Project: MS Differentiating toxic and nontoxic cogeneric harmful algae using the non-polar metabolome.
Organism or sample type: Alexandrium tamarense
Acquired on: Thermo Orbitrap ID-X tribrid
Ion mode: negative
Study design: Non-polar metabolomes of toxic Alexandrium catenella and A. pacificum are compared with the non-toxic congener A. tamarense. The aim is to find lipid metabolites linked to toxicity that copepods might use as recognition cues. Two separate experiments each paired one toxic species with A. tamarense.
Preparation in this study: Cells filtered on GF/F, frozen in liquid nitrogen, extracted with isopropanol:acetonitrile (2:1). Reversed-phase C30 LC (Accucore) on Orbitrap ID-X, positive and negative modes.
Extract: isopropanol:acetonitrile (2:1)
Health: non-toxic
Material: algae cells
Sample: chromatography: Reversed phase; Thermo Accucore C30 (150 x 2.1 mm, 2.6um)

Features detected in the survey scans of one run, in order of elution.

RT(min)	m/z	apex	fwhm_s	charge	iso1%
2.75	1131.754	3.5e5	3	1	69
2.75	587.431	3.3e5	3	-	-
2.75	870.454	3.2e5	3	-	-
2.75	738.457	3.1e5	4	1	45
2.75	684.488	2.8e5	3	-	-
2.75	1045.536	2.7e5	2	1	52
2.75	989.548	2.6e5	4	1	62
2.75	917.551	2.6e5	4	1	50
2.75	765.604	2.2e5	2	-	-
2.75	785.452	2.2e5	3	1	65
2.75	685.490	2.1e5	4	-	-
2.75	759.482	2.0e5	4	-	-
2.75	909.570	1.9e5	5	-	-
2.75	1742.000	1.6e5	3	-	-
2.75	879.594	1.4e5	2	-	-
2.75	623.525	1.3e5	7	-	-
2.75	702.471	1.1e5	6	-	-
2.75	836.470	1.1e5	8	-	-
2.75	678.460	1.0e5	6	-	-
2.75	805.490	1.0e5	8	-	-
2.76	1744.014	3.7e5	4	1	123
2.76	1030.809	2.1e5	2	-	-
2.76	1627.056	1.9e5	3	1	89
2.76	701.440	1.8e5	7	-	-
2.76	547.377	1.4e5	2	-	-
2.76	159.979	1.1e5	6	-	-
2.76	412.351	1.0e5	7	-	-
2.77	761.488	5.1e5	3	-	-
2.77	173.436	2.7e5	3	-	-
2.77	815.598	2.6e5	4	1	81
2.77	443.273	1.3e5	3	-	-
2.77	818.083	1.2e5	4	-	-
2.78	878.591	5.1e5	7	-	-
2.78	1768.016	4.8e5	3	1	138
2.78	697.407	4.3e5	9	1	46
2.78	765.459	4.3e5	4	1	53
2.78	857.506	2.9e5	4	1	72
2.78	1531.918	2.6e5	2	1	51
2.78	710.485	2.6e5	4	-	-
2.78	1643.051	2.5e5	5	1	90
2.78	851.564	2.3e5	10	1	60
2.78	923.447	2.1e5	3	-	-
2.78	695.511	2.0e5	3	-	-
2.78	991.520	1.5e5	3	-	-
2.78	804.925	1.2e5	3	-	-
2.79	682.526	5.9e5	6	1	45
2.79	858.574	5.0e5	7	1	64
2.79	457.402	2.7e5	3	-	-
2.79	735.436	2.5e5	3	1	37
2.79	1069.537	1.9e5	5	1	65
2.79	671.428	1.6e5	4	-	-
2.79	1141.618	1.1e5	3	-	-
2.79	700.456	1.1e5	7	-	-
2.80	847.522	2.8e5	5	1	60
2.80	866.470	2.0e5	4	1	48
2.80	641.417	1.6e5	6	-	-
2.80	783.436	1.2e5	3	-	-
2.80	487.020	1.1e5	2	-	-
2.80	740.473	1.0e5	6	-	-
2.80	480.370	4.2e5	4	1	36
2.80	835.525	4.0e5	4	1	58
2.80	821.553	3.2e5	3	1	39
2.80	1013.549	2.0e5	2	-	-
2.80	757.490	1.8e5	17	-	-
2.80	835.467	1.4e5	6	-	-
2.80	561.415	1.4e5	5	-	-
2.80	723.475	1.3e5	4	-	-
2.80	1265.982	1.2e5	10	-	-
2.80	620.489	1.2e5	4	-	-
2.80	683.485	1.1e5	3	-	-
2.80	711.488	1.1e5	3	-	-
2.81	780.473	5.1e5	3	1	53
2.81	656.466	3.2e5	4	1	40
2.81	772.558	1.5e5	2	-	-
2.81	796.505	1.4e5	3	-	-
2.81	957.636	1.2e5	2	-	-
2.82	541.412	3.7e5	4	1	37
2.82	649.468	3.0e5	4	-	-
2.82	734.483	3.0e5	3	1	57
2.82	665.463	1.2e5	17	-	-
2.82	853.543	1.2e5	3	-	-
2.82	903.657	1.0e5	4	-	-
2.83	683.474	6.5e5	6	1	41
2.83	713.464	5.2e5	8	1	49
2.83	862.548	4.0e5	3	1	49
2.83	722.472	3.9e5	7	-	-
2.83	731.474	3.1e5	4	1	47
2.83	1771.033	2.9e5	2	-	-
2.83	727.500	2.4e5	3	1	63
2.83	744.454	2.2e5	3	-	-
2.83	523.474	2.2e5	3	-	-
2.83	891.657	1.9e5	4	1	63
2.83	817.467	1.8e5	4	-	-
2.83	668.502	1.7e5	4	-	-
2.83	621.437	1.3e5	8	-	-
2.83	736.498	1.3e5	3	-	-
2.83	831.526	1.2e5	3	1	64
2.83	697.469	1.2e5	11	-	-
2.83	759.506	1.1e5	15	-	-
2.83	870.470	1.1e5	2	-	-
